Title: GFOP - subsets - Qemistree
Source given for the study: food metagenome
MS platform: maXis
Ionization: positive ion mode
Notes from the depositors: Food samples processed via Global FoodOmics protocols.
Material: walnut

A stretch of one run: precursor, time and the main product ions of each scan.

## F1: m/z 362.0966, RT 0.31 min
{"peak_mz": [85.0281,97.0285,127.0390,145.0492,177.0076,182.0349,185.0427,189.0066,191.0388,200.0439,203.0518,219.0164,261.0268,279.0384], "relInt": [26,24,54,39,25,20,24,28,57,44,100,47,30,44]}

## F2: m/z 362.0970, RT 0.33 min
{"peak_mz": [97.0270,127.0384,145.0494,158.9966,177.0063,185.0410,189.0071,191.0386,200.0436,201.0073,203.0519,219.0179,261.0286,279.0403], "relInt": [22,68,45,22,24,24,25,43,35,22,100,27,40,47]}

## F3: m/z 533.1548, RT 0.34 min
{"peak_mz": [127.0389,145.0515,191.0396,194.0678,200.0451,209.0512,219.0182,249.0288,261.0222,272.0645,279.0381,281.0705,362.0963,441.0888], "relInt": [25,13,47,64,100,32,12,10,13,21,29,98,15,12]}

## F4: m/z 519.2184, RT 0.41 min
{"peak_mz": [160.0756,161.0791,177.1014], "relInt": [100,10,12]}

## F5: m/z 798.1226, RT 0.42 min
{"peak_mz": [160.0756,161.0780,177.1023,178.1056,622.0278,623.0286], "relInt": [100,12,24,3,21,3]}

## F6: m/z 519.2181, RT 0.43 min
{"peak_mz": [160.0755,161.0789,177.1016], "relInt": [100,12,10]}

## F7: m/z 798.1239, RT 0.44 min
{"peak_mz": [160.0755,161.0785,177.1024,178.1047,277.0337,622.0266,623.0316], "relInt": [100,12,22,2,2,19,3]}

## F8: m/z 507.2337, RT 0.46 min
{"peak_mz": [153.0182,160.0752,161.0779,177.1021,303.0073], "relInt": [3,100,15,12,3]}

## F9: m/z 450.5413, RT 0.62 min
{"peak_mz": [259.0208,275.0154,276.0241,277.0334,285.0018,303.0118,304.0162,351.0025,358.9682,369.0131,376.9798,394.9910,395.9925,418.9944], "relInt": [8,9,4,29,7,100,15,8,9,7,24,65,8,9]}

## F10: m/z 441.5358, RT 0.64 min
{"peak_mz": [257.0038,275.0209,277.0339,285.0013,302.9682,303.0116,304.0158,350.9978,390.9503,392.9538,393.9500,394.9907,395.9922,434.9648], "relInt": [5,14,27,11,7,100,14,6,5,35,5,40,8,5]}

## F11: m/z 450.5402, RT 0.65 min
{"peak_mz": [259.0227,275.0153,277.0325,285.0031,303.0130,304.0164,340.9592,350.9978,358.9670,369.0113,376.9784,394.9904,395.9955,418.9908], "relInt": [8,13,30,10,100,14,5,6,8,6,20,72,11,4]}

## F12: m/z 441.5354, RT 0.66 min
{"peak_mz": [259.0160,275.0173,277.0329,284.9995,303.0113,304.0133,350.9940,376.9817,392.9547,393.9529,394.9892,396.0001,416.9532,418.9977], "relInt": [5,8,15,7,100,15,5,9,27,5,33,5,9,5]}

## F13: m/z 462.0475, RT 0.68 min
{"peak_mz": [259.0208,275.0182,277.0346,284.9987,303.0128,304.0154,348.9632,376.9780,391.9528,392.9521,393.9520,394.9883,416.9517,434.9631], "relInt": [6,11,28,8,100,12,7,5,5,19,6,15,10,8]}

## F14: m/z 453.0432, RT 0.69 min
{"peak_mz": [259.0236,275.0183,277.0329,278.0378,284.9988,303.0120,304.0166,350.9985,358.9691,369.0110,376.9810,394.9916,395.9956,418.9926], "relInt": [5,7,30,4,6,100,18,5,6,5,18,65,10,7]}

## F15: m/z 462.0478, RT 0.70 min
{"peak_mz": [259.0291,275.0154,277.0320,285.0043,303.0135,304.0171,392.9547,393.9587,394.9567,394.9915,410.9621,416.9520,418.9881,434.9648], "relInt": [4,9,21,10,100,13,23,6,6,9,11,17,4,5]}

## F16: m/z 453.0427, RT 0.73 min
{"peak_mz": [259.0209,275.0166,277.0337,285.0011,303.0115,304.0134,351.0005,358.9718,376.9791,377.9849,394.9909,395.9955,418.9911,437.0040], "relInt": [6,11,29,6,100,16,9,10,19,5,77,14,7,5]}

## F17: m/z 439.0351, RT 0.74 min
{"peak_mz": [259.0195,275.0178,277.0327,285.0033,303.0125,304.0177,305.0093,366.9975,374.9388,376.9870,392.9536,394.9931,410.9577,416.9505], "relInt": [9,19,19,11,100,13,6,5,10,15,26,34,8,12]}

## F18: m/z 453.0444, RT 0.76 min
{"peak_mz": [259.0249,277.0305,278.0370,303.0119,304.0168,340.9577,350.9999,358.9721,369.0106,376.9789,394.9911,395.9955,412.9963,418.9925], "relInt": [9,24,7,100,19,7,7,8,6,14,68,11,7,7]}

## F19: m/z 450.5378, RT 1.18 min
{"peak_mz": [259.0203,275.0175,277.0295,278.0320,284.9951,303.0116,304.0098,340.9518,351.0001,358.9659,369.0077,376.9786,394.9884,395.9892], "relInt": [9,10,26,4,5,100,9,4,10,7,7,16,86,6]}

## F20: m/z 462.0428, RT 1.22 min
{"peak_mz": [259.0241,275.0126,277.0248,278.0351,284.9972,303.0085,304.0150,374.9422,392.9483,393.9556,394.9871,416.9462,428.9517,434.9583], "relInt": [5,7,9,4,5,100,15,6,20,7,10,14,5,5]}

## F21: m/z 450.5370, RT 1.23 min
{"peak_mz": [259.0215,275.0152,277.0309,284.9974,303.0109,304.0132,350.9992,358.9668,369.0087,376.9784,394.9864,395.9920,412.9987,418.9844], "relInt": [8,7,33,9,100,12,13,13,7,22,84,11,6,6]}

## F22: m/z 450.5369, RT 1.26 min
{"peak_mz": [259.0194,275.0144,276.0221,277.0295,284.9999,303.0102,304.0146,340.9587,351.0002,358.9685,376.9762,394.9877,395.9883,418.9902], "relInt": [7,7,6,30,8,100,9,5,11,8,19,73,8,7]}

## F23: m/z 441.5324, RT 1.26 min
{"peak_mz": [257.0062,259.0180,275.0150,277.0316,284.9961,303.0097,304.0176,350.9994,369.0083,376.9775,392.9452,394.9860,418.9879,419.9966], "relInt": [9,7,9,22,7,100,9,6,5,11,10,47,8,5]}

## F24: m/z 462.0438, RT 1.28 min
{"peak_mz": [259.0212,275.0142,277.0317,284.9996,303.0105,304.0153,305.0162,391.9456,392.9510,394.9883,410.9623,416.9521,428.9515,434.9574], "relInt": [7,7,14,6,100,21,6,6,20,7,5,10,5,7]}

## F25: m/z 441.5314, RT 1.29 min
{"peak_mz": [257.0012,259.0226,275.0197,277.0307,285.0031,303.0095,304.0117,350.9951,376.9779,392.9479,394.9861,395.9880,416.9496,418.9814], "relInt": [8,10,16,35,8,100,14,7,11,18,57,7,7,6]}

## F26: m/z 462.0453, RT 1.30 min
{"peak_mz": [257.0050,259.0228,275.0153,277.0316,278.0388,303.0104,304.0130,376.9725,392.9490,394.9885,416.9494,418.9850,428.9479,434.9649], "relInt": [6,6,10,17,5,100,18,5,18,11,17,6,7,9]}

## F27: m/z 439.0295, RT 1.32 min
{"peak_mz": [247.0060,257.0040,259.0228,275.0144,277.0321,285.0036,303.0084,304.0128,376.9781,392.9493,394.9890,416.9487,418.9624,418.9885], "relInt": [6,10,8,12,29,7,100,16,20,22,58,8,6,7]}

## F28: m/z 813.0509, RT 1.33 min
{"peak_mz": [277.0311,278.0345,303.0071,304.0142,376.9730,394.9849,418.9863,436.9955,465.0632,502.0382,678.9763,679.9927,809.0568,810.0666], "relInt": [100,16,87,15,10,26,24,29,9,9,16,8,11,14]}

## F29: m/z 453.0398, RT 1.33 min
{"peak_mz": [259.0198,275.0151,277.0312,284.9981,303.0097,304.0135,350.9973,358.9662,369.0098,376.9764,394.9873,395.9885,418.9902,437.0016], "relInt": [10,9,35,5,100,18,8,9,6,20,70,8,9,6]}

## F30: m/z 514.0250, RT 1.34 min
{"peak_mz": [251.0007,275.0216,277.0290,284.9953,303.0095,304.0152,376.9823,379.0024,394.9860,453.0040,482.9979,498.9787,500.9958,508.9514], "relInt": [6,8,26,6,100,10,7,7,16,11,7,6,13,7]}

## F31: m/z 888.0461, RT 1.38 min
{"peak_mz": [277.0308,278.0322,303.0099,304.0121,345.0207,427.0146,453.0066,465.0637,505.0278,518.9989,544.9855,629.0015,647.0298,707.0300], "relInt": [100,16,74,9,5,5,5,6,5,6,6,5,5,21]}

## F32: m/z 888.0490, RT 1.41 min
{"peak_mz": [127.0356,277.0315,278.0321,303.0090,304.0107,345.0222,418.9874,437.0006,518.9906,544.9821,647.0110,707.0182,708.0366,807.0524], "relInt": [7,100,19,57,9,8,7,6,7,8,9,10,8,7]}

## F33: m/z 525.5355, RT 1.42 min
{"peak_mz": [275.0114,277.0317,303.0096,304.0099,305.0142,350.9960,376.9765,394.9835,444.9948,453.0123,498.9528], "relInt": [5,15,100,13,6,5,14,26,5,7,6]}

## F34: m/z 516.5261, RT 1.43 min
{"peak_mz": [260.0031,263.9881,275.0174,277.0310,303.0097,304.0130,327.0023,394.9872,427.0283,453.0030,482.9756,500.9907,501.9888,508.9571], "relInt": [5,7,7,31,100,19,7,12,5,7,7,14,4,4]}

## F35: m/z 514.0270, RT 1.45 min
{"peak_mz": [259.0204,260.0039,269.0048,272.9929,277.0308,303.0090,304.0116,394.9862,427.0248,453.0019,470.9806,482.9791,500.9886,508.9591], "relInt": [9,7,4,4,25,100,14,19,5,8,5,8,13,4]}

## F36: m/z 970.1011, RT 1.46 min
{"peak_mz": [277.0310,278.0339,303.0097,345.0202,427.0244,428.0271,445.0351,453.0015,454.0060,471.0137,472.0152,615.0521,633.0582,935.0698], "relInt": [100,15,42,16,57,11,30,48,23,68,14,20,17,14]}

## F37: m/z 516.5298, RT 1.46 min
{"peak_mz": [259.0194,263.9891,275.0133,277.0320,284.9954,303.0094,304.0149,394.9883,453.0017,470.9818,472.9969,482.9816,500.9944,508.9583], "relInt": [5,5,7,20,6,100,13,19,8,4,4,7,16,6]}

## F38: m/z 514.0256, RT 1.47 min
{"peak_mz": [250.9997,259.0195,260.0039,275.0157,277.0306,284.9990,300.9968,303.0099,304.0124,366.9937,394.9871,452.9999,482.9826,500.9890], "relInt": [7,8,8,11,28,5,5,100,11,6,17,6,9,21]}

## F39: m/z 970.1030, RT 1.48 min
{"peak_mz": [261.0368,277.0305,278.0358,303.0097,345.0186,427.0240,428.0249,445.0341,453.0034,454.0050,471.0148,472.0180,615.0527,633.0618], "relInt": [12,100,17,37,10,56,13,27,58,12,60,17,22,15]}

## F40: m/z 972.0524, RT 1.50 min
{"peak_mz": [261.0344,277.0300,278.0329,303.0093,345.0183,427.0217,428.0248,445.0317,453.0017,454.0046,471.0137,472.0142,615.0498,633.0640], "relInt": [11,100,12,38,11,58,15,26,52,10,59,15,19,11]}

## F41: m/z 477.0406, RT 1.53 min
{"peak_mz": [257.0060,260.0313,261.0347,277.0283,284.9993,287.0092,303.0101,304.0124,305.0109,369.0150,397.0039,399.0309,427.0237,452.9994], "relInt": [6,8,15,14,6,8,100,15,6,6,6,9,11,11]}

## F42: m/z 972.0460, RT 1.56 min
{"peak_mz": [261.0337,277.0305,278.0321,303.0091,345.0191,427.0222,428.0272,445.0353,453.0034,454.0080,471.0132,472.0163,615.0512,633.0637], "relInt": [9,100,9,34,11,50,10,19,47,10,54,14,15,12]}

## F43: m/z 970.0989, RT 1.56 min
{"peak_mz": [261.0369,277.0302,278.0354,303.0092,345.0188,427.0232,428.0247,445.0345,453.0012,454.0078,471.0126,472.0136,615.0508,633.0591], "relInt": [14,100,12,36,10,44,13,21,53,9,55,14,14,12]}

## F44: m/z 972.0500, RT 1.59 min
{"peak_mz": [261.0368,277.0302,278.0341,303.0100,345.0187,427.0232,428.0250,445.0335,453.0008,454.0053,471.0125,472.0163,615.0522,633.0641], "relInt": [8,100,11,27,7,43,9,20,44,10,53,13,11,8]}

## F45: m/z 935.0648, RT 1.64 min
{"peak_mz": [261.0341,277.0308,278.0332,303.0094,304.0121,427.0243,428.0261,445.0346,453.0021,454.0051,471.0117,472.0142,615.0519,935.0646], "relInt": [11,45,7,53,11,73,17,21,100,20,57,12,18,15]}

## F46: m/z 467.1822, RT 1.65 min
{"peak_mz": [153.0175,185.0405,287.1207,303.0051,305.1313,306.1360,339.1050,467.1829], "relInt": [6,4,12,5,100,21,3,34]}

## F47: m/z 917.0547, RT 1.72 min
{"peak_mz": [303.0089,304.0129,305.0104,371.0343,381.0220,409.0127,410.0186,427.0239,428.0266,434.9961,453.0026,454.0056,455.0058,471.0081], "relInt": [93,13,4,5,4,22,6,100,21,7,69,15,4,5]}

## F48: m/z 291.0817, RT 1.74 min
{"peak_mz": [111.0419,119.0471,123.0418,124.0450,139.0363,140.0408,143.0460,147.0408,161.0573,165.0521,177.0511,179.0684,189.0515,207.0603], "relInt": [3,9,64,6,100,6,6,32,18,9,4,5,4,18]}

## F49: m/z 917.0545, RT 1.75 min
{"peak_mz": [303.0097,304.0131,305.0169,371.0360,381.0224,409.0134,410.0146,427.0228,428.0264,453.0038,454.0061,455.0078,471.0094,615.0502], "relInt": [100,13,5,4,3,26,5,94,22,69,20,4,7,3]}

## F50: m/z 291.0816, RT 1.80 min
{"peak_mz": [119.0472,123.0419,124.0454,139.0368,140.0403,143.0456,147.0424,161.0564,163.0373,165.0512,177.0512,179.0673,189.0511,207.0616], "relInt": [4,59,5,100,4,5,25,13,5,7,3,7,4,11]}

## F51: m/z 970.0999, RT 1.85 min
{"peak_mz": [261.0352,277.0294,278.0340,303.0097,345.0201,427.0250,445.0319,453.0014,454.0074,471.0125,472.0153,615.0537,633.0596,935.0647], "relInt": [6,100,18,40,15,35,10,49,11,45,10,12,6,5]}

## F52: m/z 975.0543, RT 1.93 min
{"peak_mz": [277.0296,278.0315,303.0072,345.0192,427.0249,428.0290,445.0338,453.0027,454.0032,471.0156,472.0151,473.0182,707.0311,975.0571], "relInt": [26,7,15,3,11,5,3,14,6,12,5,3,4,100]}

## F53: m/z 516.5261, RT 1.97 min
{"peak_mz": [242.9792,259.0208,275.0160,276.0221,277.0296,284.9955,303.0099,304.0148,327.0098,366.9906,394.9882,395.9944,482.9817,500.9932], "relInt": [8,16,10,8,82,10,100,11,7,13,30,7,15,25]}

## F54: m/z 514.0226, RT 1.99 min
{"peak_mz": [242.9816,259.0189,260.9876,275.0147,277.0309,278.0320,300.9981,303.0091,304.0095,376.9756,394.9861,482.9804,500.9904,508.9619], "relInt": [8,19,8,15,89,9,9,100,8,14,30,20,35,7]}

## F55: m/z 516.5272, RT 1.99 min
{"peak_mz": [259.0197,272.9966,275.0170,277.0312,278.0301,303.0098,304.0130,327.0111,378.9925,394.9836,395.9926,453.0095,482.9760,500.9923], "relInt": [12,9,11,90,10,100,18,8,8,38,9,11,18,21]}

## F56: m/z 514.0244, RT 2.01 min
{"peak_mz": [259.0181,263.9894,275.0148,276.0195,277.0276,278.0354,303.0089,304.0144,327.0111,394.9875,473.0024,482.9837,500.9835,508.9665], "relInt": [24,11,11,13,79,10,100,14,7,29,8,17,19,10]}

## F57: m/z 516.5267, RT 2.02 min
{"peak_mz": [231.0234,259.0190,260.9905,275.0125,277.0313,303.0083,304.0128,350.9989,366.9940,394.9890,412.9871,457.0041,482.9818,500.9911], "relInt": [7,16,9,15,95,100,16,8,9,38,7,7,21,27]}

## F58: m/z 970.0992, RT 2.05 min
{"peak_mz": [277.0296,278.0318,303.0101,321.0221,345.0192,427.0241,428.0301,445.0347,453.0031,454.0074,471.0135,472.0166,615.0499,633.0693], "relInt": [100,13,44,8,11,24,7,11,47,9,39,12,8,6]}

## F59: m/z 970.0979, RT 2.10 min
{"peak_mz": [153.0136,277.0302,278.0330,303.0074,321.0178,345.0195,427.0205,445.0333,453.0031,454.0081,465.0611,471.0136,472.0180,615.0518], "relInt": [8,100,15,38,7,16,41,18,47,15,10,51,7,12]}

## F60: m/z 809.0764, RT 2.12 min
{"peak_mz": [153.0161,154.0196,259.0216,277.0301,278.0309,279.0359,297.0548,303.0066,304.0079,471.0463,639.0502,640.0663,807.0550,809.0646], "relInt": [65,9,5,100,41,12,5,10,5,8,18,8,12,66]}

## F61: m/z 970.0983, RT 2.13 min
{"peak_mz": [277.0292,278.0313,303.0088,321.0165,345.0156,409.0163,427.0247,445.0323,453.0031,454.0059,471.0120,472.0164,615.0480,707.0233], "relInt": [100,14,41,12,16,7,31,11,56,10,53,14,13,7]}

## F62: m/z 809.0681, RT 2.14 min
{"peak_mz": [153.0164,154.0201,277.0305,278.0346,279.0391,303.0074,471.0482,489.0502,639.0494,640.0532,807.0548,809.0666], "relInt": [46,17,100,44,14,17,8,5,18,6,20,81]}

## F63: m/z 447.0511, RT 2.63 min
{"peak_mz": [153.0186,231.0196,259.0184,277.0300,278.0325,303.0066,394.9808], "relInt": [5,6,17,100,13,17,5]}

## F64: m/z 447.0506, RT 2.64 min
{"peak_mz": [127.0405,153.0166,215.0285,231.0244,259.0170,276.0297,276.9897,277.0288,278.0328,279.0233,303.0102], "relInt": [6,9,5,7,26,7,5,100,16,5,22]}

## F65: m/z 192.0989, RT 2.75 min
{"peak_mz": [106.0629,107.0493,107.0699,108.0792,132.0762,134.0585,135.0404,149.0808,150.0879,192.0994], "relInt": [12,11,7,27,5,30,13,33,66,100]}

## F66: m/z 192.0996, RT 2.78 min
{"peak_mz": [106.0591,107.0467,107.0702,108.0785,134.0581,135.0412,139.0574,149.0814,150.0885,151.0930,174.0892,181.0692,192.0992], "relInt": [4,3,10,14,26,6,3,21,52,5,3,3,100]}

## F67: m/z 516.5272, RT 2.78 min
{"peak_mz": [242.9779,259.0147,260.9846,277.0320,278.0309,303.0091,304.0124,366.9891,394.9860,395.9832,427.0225,482.9815,483.9933,500.9901], "relInt": [10,9,9,100,9,96,15,7,31,12,6,15,7,23]}

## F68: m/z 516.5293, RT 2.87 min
{"peak_mz": [259.0198,275.0157,276.0244,277.0294,278.0331,303.0095,304.0109,366.9908,369.0099,394.9889,395.9959,464.9680,482.9812,500.9933], "relInt": [26,17,16,100,23,73,13,12,11,36,11,9,16,22]}

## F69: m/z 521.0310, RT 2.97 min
{"peak_mz": [153.0167,256.9963,267.0125,272.9943,276.0164,277.0313,303.0090,304.0141,394.9842,453.0004,498.9636,500.9917,508.9638,518.9976], "relInt": [8,7,11,7,13,40,100,11,18,19,10,21,6,8]}

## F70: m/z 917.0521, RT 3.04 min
{"peak_mz": [153.0169,245.0045,277.0261,303.0092,304.0131,371.0386,409.0155,427.0231,428.0254,453.0015,454.0042,455.0097,471.0161,615.0463], "relInt": [5,4,5,100,13,4,28,93,25,77,24,7,5,5]}

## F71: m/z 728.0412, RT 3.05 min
{"peak_mz": [276.0205,277.0306,278.0336,303.0072,304.0075,345.0126,427.0210,500.9946,508.9533,518.9998,526.9694,544.9847,707.0227,708.0322], "relInt": [5,100,8,22,6,9,6,8,5,14,15,10,12,5]}

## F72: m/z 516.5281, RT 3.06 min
{"peak_mz": [259.0190,260.9954,277.0291,278.0331,284.9967,302.9711,303.0093,304.0130,350.9979,358.9722,394.9879,453.0010,482.9812,500.9907], "relInt": [18,7,100,14,11,8,68,12,8,9,26,7,19,19]}

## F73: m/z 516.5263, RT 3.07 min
{"peak_mz": [231.0257,259.0178,275.0156,276.0231,277.0298,278.0385,303.0094,304.0099,305.0100,369.0156,394.9862,473.0019,482.9778,500.9858], "relInt": [7,17,10,12,100,11,67,8,8,7,32,7,17,13]}

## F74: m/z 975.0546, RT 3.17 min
{"peak_mz": [277.0300,278.0344,303.0098,304.0141,321.0204,427.0229,428.0212,453.0033,454.0052,471.0132,472.0133,544.9844,615.0567,975.0577], "relInt": [85,18,27,6,5,16,7,21,8,16,8,7,5,100]}

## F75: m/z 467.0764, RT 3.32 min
{"peak_mz": [139.0002,152.9804,153.0161,154.0189,155.0204,185.0055,287.0140,303.0096,379.0054,406.9989,434.9913,453.0046], "relInt": [5,2,100,10,2,4,6,6,4,10,14,6]}

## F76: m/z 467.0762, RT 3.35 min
{"peak_mz": [138.9999,153.0157,154.0183,166.9957,185.0058,287.0153,303.0070,312.9878,379.0036,407.0001,434.9938,453.0034], "relInt": [4,100,10,3,4,7,4,2,3,10,11,5]}

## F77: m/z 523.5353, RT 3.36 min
{"peak_mz": [259.0182,260.9893,263.9897,272.9928,277.0299,278.0358,303.0076,304.0108,366.9968,376.9762,394.9867,434.9962,482.9807,508.9620], "relInt": [19,7,8,11,100,13,54,9,7,7,11,8,12,14]}

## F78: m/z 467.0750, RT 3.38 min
{"peak_mz": [139.0005,153.0163,154.0202,185.0063,275.0162,284.9998,287.0158,303.0088,304.0157,305.0078,379.0052,406.9971,434.9907,453.0002], "relInt": [4,49,3,3,3,4,5,100,15,3,3,8,10,10]}

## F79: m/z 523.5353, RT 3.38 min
{"peak_mz": [259.0207,263.9897,272.9961,275.0132,277.0294,278.0364,287.0143,303.0099,304.0093,327.0068,394.9880,434.9884,500.9931,508.9618], "relInt": [18,10,13,10,100,18,9,62,11,12,18,9,9,8]}

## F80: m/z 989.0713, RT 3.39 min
{"peak_mz": [277.0312,278.0345,279.0393,303.0092,304.0140,427.0241,453.0024,454.0075,459.0504,471.0079,485.0249,486.0313,558.9970,989.0718], "relInt": [39,9,3,14,5,11,13,9,3,9,6,5,7,100]}

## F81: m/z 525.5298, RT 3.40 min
{"peak_mz": [259.0176,277.0307,278.0333,287.0128,303.0097,327.0097,378.9995,394.9870,427.0154,434.9976,453.0000,482.9825,498.9554,500.9922], "relInt": [14,97,16,11,100,13,10,26,10,16,20,16,10,22]}

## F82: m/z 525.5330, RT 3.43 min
{"peak_mz": [259.0184,272.9965,277.0301,278.0338,303.0093,304.0114,312.9922,376.9746,394.9886,395.9886,434.9911,437.0114,453.0117,500.9896], "relInt": [10,10,56,15,100,12,10,12,32,11,13,11,13,12]}

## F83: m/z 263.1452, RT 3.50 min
{"peak_mz": [93.0690,105.0674,107.0835,109.0626,121.0633,121.0990,135.0797,135.1149,145.0982,153.0909,163.1091,164.1109,167.1025,191.1042], "relInt": [31,14,52,12,27,83,21,28,38,17,100,13,21,12]}

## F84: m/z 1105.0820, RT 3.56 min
{"peak_mz": [153.0158,277.0306,303.0090,427.0238,428.0292,453.0033,454.0079,471.0129,472.0176,597.0432,598.0458,615.0537,616.0563,935.0710], "relInt": [19,33,11,100,19,76,20,79,19,51,15,42,11,9]}

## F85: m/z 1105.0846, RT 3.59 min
{"peak_mz": [153.0152,277.0301,303.0071,427.0234,428.0265,453.0031,454.0039,471.0143,472.0167,597.0433,598.0475,615.0530,616.0543,623.0186], "relInt": [26,34,19,100,26,76,17,65,14,43,17,39,12,10]}

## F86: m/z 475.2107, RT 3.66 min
{"peak_mz": [121.1008,125.0935,127.0367,135.0777,137.0940,149.0937,149.1296,150.0977,151.1096,153.0883,163.1451,191.1397,209.1505,210.1528], "relInt": [7,34,7,9,7,100,11,12,16,23,10,27,88,15]}

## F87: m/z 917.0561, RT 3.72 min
{"peak_mz": [109.0273,153.0156,277.0292,303.0089,304.0125,409.0132,410.0157,427.0240,428.0285,434.9887,453.0034,454.0069,471.0126,615.0533], "relInt": [4,12,5,100,14,24,6,96,18,5,84,17,8,6]}

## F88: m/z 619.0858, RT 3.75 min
{"peak_mz": [153.0165,154.0187,277.0315,303.0086,331.9492,393.9632,413.9733,415.9668,455.9780,475.9869,477.9833,539.9985,541.0002,558.0085], "relInt": [100,9,5,6,4,5,3,4,6,7,15,40,3,14]}

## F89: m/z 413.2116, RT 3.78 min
{"peak_mz": [81.0698,107.0852,111.0775,125.0937,131.0830,145.0999,147.0785,149.0942,153.0885,159.0753,177.0874,187.1455,233.1506,234.1546], "relInt": [8,43,23,12,13,18,9,28,100,8,13,15,41,9]}

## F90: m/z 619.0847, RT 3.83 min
{"peak_mz": [153.0162,154.0190,277.0309,289.9401,331.9500,393.9660,413.9708,415.9663,455.9789,475.9879,477.9839,539.9986,541.0013,558.0099], "relInt": [100,6,3,4,6,8,9,8,9,10,20,53,5,20]}

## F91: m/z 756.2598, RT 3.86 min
{"peak_mz": [137.0938,146.0580,153.0173,161.0926,162.0987,165.0883,166.0906,189.0885,207.0989,208.1007,225.1099,277.0319,369.1473,387.1588], "relInt": [20,23,11,37,8,100,11,29,66,8,22,22,9,19]}
